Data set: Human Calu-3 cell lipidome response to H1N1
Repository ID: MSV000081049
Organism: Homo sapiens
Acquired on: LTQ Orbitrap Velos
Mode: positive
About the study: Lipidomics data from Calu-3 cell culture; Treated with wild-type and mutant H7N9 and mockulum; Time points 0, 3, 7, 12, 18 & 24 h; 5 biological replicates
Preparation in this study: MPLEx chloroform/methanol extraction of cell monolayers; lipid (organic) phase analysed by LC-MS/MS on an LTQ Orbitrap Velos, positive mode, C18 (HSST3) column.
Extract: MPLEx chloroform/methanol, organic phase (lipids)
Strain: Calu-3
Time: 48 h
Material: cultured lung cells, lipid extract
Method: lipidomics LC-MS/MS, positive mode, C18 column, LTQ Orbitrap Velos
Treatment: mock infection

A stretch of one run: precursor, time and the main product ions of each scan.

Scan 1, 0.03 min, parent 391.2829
279.0899[100] 148.9591[83] 113.0167[29]
261.0251[22] 166.9350[16] 71.0748[8]

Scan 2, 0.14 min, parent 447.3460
289.0919[100] 141.0524[48] 307.1500[40]
431.1359[36] 85.0984[15] 402.8235[10]
429.2305[7] 287.8797[6] 401.8033[5]
149.0283[5] 429.9715[4]

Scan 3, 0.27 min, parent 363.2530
247.0409[100] 99.0737[36] 344.9321[20]
265.0719[20] 149.0353[19] 345.9453[6]

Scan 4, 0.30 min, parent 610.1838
355.0696[100] 221.0841[28] 285.0089[25]
281.0506[17] 149.0445[17] 299.0615[17]
239.0947[11] 415.0366[9] 400.9845[9]
418.9946[7] 344.9762[5]

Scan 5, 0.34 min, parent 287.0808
177.0001[100] 287.0815[17] 269.1731[15]

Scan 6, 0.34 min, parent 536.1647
299.0613[100] 281.0508[78] 149.0448[59]
415.0360[48] 344.9763[23] 359.0276[16]
221.0841[15] 167.0552[10] 223.0637[9]
341.0177[9] 239.0950[5] 326.9659[5]

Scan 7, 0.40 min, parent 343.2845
231.0756[100] 325.0201[56] 243.0226[40]
119.0034[25] 240.1941[22] 326.1454[16]
101.0827[13] 284.8658[11] 269.1696[8]
284.0928[6] 326.8221[5] 298.0268[5]
281.9211[4] 113.0645[4] 262.8415[4]
265.0959[4]

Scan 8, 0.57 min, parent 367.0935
308.9870[100] 340.0325[43] 349.3608[13]
175.0327[6] 233.1360[6] 322.9729[6]
350.2954[5] 308.0611[4]

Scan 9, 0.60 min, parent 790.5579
605.5796[100] 746.9082[25] 772.9117[23]
731.0789[18] 746.2256[17] 737.4097[15]
727.6614[14] 728.7721[13] 772.2863[12]
597.6370[11] 718.3954[9] 506.6761[8]
696.7817[8] 358.2769[7] 669.2906[7]
522.2682[6] 705.8881[6] 147.0857[5]
704.8531[5] 452.2295[5] 752.7440[4]
773.9347[4]

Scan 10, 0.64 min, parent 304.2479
287.1972[100] 285.9909[64] 243.9133[37]
218.9466[23] 268.0150[9] 269.0235[8]
262.8572[7] 160.9409[7] 258.2268[6]
109.0834[5] 230.1517[5] 246.9948[5]
261.0920[4] 215.1994[4]

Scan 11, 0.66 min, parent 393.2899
281.0692[100] 280.1071[72] 375.1149[50]
148.9377[47] 149.9249[36] 113.1337[22]
279.2619[22] 151.0057[22] 375.9767[21]
349.0287[16] 168.0211[16] 114.1287[14]
262.1577[13] 166.9401[12] 308.7814[11]
330.8976[11] 350.0319[10] 261.1656[10]
263.1523[10] 357.3303[9] 320.8693[9]
333.8725[8] 307.7815[7] 168.9879[7]
332.8953[6] 385.3655[6] 330.0951[6]
282.8825[6]

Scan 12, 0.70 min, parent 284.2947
266.1301[100] 267.1258[73] 249.1183[19]
223.0168[18] 224.0429[14] 221.1216[13]
202.9873[13] 242.9202[12] 187.0226[12]
256.1860[10] 155.1822[7] 154.1223[6]
135.0324[5] 264.2051[5] 96.1334[5]
95.0173[5] 180.9260[5] 161.0382[5]
185.1291[5] 193.2417[5] 138.1527[4]
261.0411[4] 137.0488[4]

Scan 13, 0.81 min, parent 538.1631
521.1041[100] 505.1595[36] 520.0438[11]
282.9807[9] 281.0476[8] 521.7364[5]
282.0970[4] 494.0038[4]

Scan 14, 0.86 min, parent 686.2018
431.0934[100] 429.0369[42] 430.0822[34]
667.8828[21] 668.9957[17] 355.0339[16]
357.1195[13] 342.0929[11] 641.8496[11]
642.8720[11] 432.0674[7] 579.1921[7]
342.9765[7] 600.8907[5] 677.0648[5]
505.0154[5] 662.0775[4] 622.9468[4]
626.1491[4] 221.1284[4] 578.0036[4]

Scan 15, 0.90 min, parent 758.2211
503.1024[100] 280.9692[87] 429.0990[69]
740.1454[18] 741.2626[15] 355.1249[13]
748.9537[10] 714.6884[9] 340.9868[9]
698.1619[7] 502.4580[7] 299.0445[7]
428.3972[7] 713.7986[6] 414.9545[6]
726.7598[6] 673.8958[5] 695.0715[4]

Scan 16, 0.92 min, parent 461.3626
442.9439[100] 416.9896[56] 141.1305[52]
303.3582[46] 444.0222[42] 155.1033[41]
289.1595[35] 417.9790[30] 347.2168[18]
307.2162[17] 399.1026[17] 377.0337[17]
376.0936[15] 389.2813[15] 426.1255[14]
372.0854[13] 405.1856[11] 419.0071[11]
413.8097[10] 319.0262[10] 402.9080[10]
237.2453[10] 415.9958[8] 445.2124[8]
309.1183[8] 356.8334[8] 451.7536[7]
338.1078[7]

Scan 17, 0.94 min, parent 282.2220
265.2716[100] 264.1785[44] 247.2976[39]
212.1335[18] 240.9512[9] 123.1559[9]
142.0028[8] 222.0100[7] 246.2624[7]
196.8448[6] 228.8328[5] 238.0009[5]
149.1018[5] 169.9841[5] 219.0168[5]
223.0021[4] 226.1872[4] 167.1360[4]

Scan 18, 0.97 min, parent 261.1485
243.1304[100] 244.1192[46] 216.9726[34]
215.2372[20] 201.1100[16] 186.1833[14]
177.1474[8] 163.1216[7] 233.1644[7]
153.0857[7] 182.9719[5] 207.1517[5]
241.9375[5] 200.0711[5] 205.1451[5]
220.0409[4] 219.0147[4]

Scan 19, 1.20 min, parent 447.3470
289.0977[100] 141.0372[66] 307.1970[45]
431.0854[29] 430.1999[17] 429.0680[13]
99.0278[10] 386.8226[9] 149.0160[8]
362.8294[4] 402.9663[4]

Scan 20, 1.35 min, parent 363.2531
247.0884[100] 99.0938[27] 149.0049[21]
345.0190[20] 265.1946[18]

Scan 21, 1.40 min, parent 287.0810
177.0553[100] 269.2290[21] 270.2885[4]

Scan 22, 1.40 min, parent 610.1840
355.0695[100] 221.0841[28] 285.0092[28]
149.0446[17] 299.0610[17] 281.0508[15]
239.0946[11] 415.0362[10] 400.9835[9]
418.9946[7] 344.9781[4] 167.0551[4]

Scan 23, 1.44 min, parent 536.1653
299.0614[100] 281.0508[76] 149.0447[62]
415.0359[49] 344.9762[21] 359.0283[15]
221.0843[14] 167.0554[14] 341.0165[11]
223.0635[10] 239.0949[5]

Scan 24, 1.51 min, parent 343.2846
231.2062[100] 325.0509[37] 243.0683[31]
118.9556[31] 240.2415[22] 283.0705[16]
326.0815[12] 298.9516[10] 269.1849[7]
299.8707[6] 280.0108[6] 223.2220[5]
199.0417[5] 113.1159[5] 101.0587[5]
168.9937[4]

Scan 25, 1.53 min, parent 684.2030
359.0281[100] 341.0174[74] 149.0445[58]
225.0423[54] 221.0837[48] 285.0094[45]
355.0699[36] 299.0612[24] 239.0945[23]
281.0518[16] 400.9848[14] 167.0559[13]
418.9922[11] 128.9533[6] 627.8635[5]
266.9957[5] 429.0864[5] 106.9136[5]
351.1496[5] 640.4941[4] 94.1179[4]

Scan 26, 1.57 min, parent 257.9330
241.1047[100] 240.1581[40] 216.9576[30]
197.9831[20] 239.2748[17] 230.1788[12]
222.1292[8] 97.1077[8] 223.0531[7]
183.2144[6] 185.1635[6] 150.1080[5]
212.1425[5] 201.1244[5]

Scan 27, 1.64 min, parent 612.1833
357.0675[100] 355.0698[60] 356.0704[32]
149.0450[30] 285.0095[28] 221.0849[27]
287.0075[23] 301.0590[19] 281.0497[18]
402.9817[16] 239.0939[16] 299.0623[15]
223.0816[14] 283.0477[13] 286.0106[12]
222.0828[11] 417.0345[11] 300.0610[9]
151.0430[9] 282.0490[7] 556.9245[6]
266.9944[6] 438.0196[5] 326.9606[5]
328.9519[5] 283.7751[5] 108.1451[5]
464.1294[5]

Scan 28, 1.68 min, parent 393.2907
281.1371[100] 375.0986[68] 150.0260[67]
280.3216[66] 149.0842[43] 332.9341[37]
307.7334[29] 349.8433[23] 279.1505[23]
167.0450[22] 349.0278[20] 151.1634[19]
113.1431[19] 263.0748[17] 309.0475[12]
376.1133[11] 277.0946[11] 376.9489[10]
372.1055[10] 262.2329[9] 331.2163[9]
295.2270[8] 261.2166[7] 347.2927[7]
168.0857[7] 157.2006[7] 164.0601[7]
384.7036[7]

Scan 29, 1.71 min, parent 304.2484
287.1677[100] 285.9634[69] 215.1829[32]
243.9321[24] 244.9327[22] 259.8875[14]
213.1125[14] 113.0975[11] 251.1567[11]
245.9671[9] 277.1037[8] 248.1214[8]
222.9247[8] 271.2663[8] 231.1787[7]
260.7678[7] 218.9557[7] 220.2157[7]
202.9649[5]

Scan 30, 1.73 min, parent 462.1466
446.0712[100] 444.8318[18] 402.9516[7]
418.9662[7] 377.9647[5]
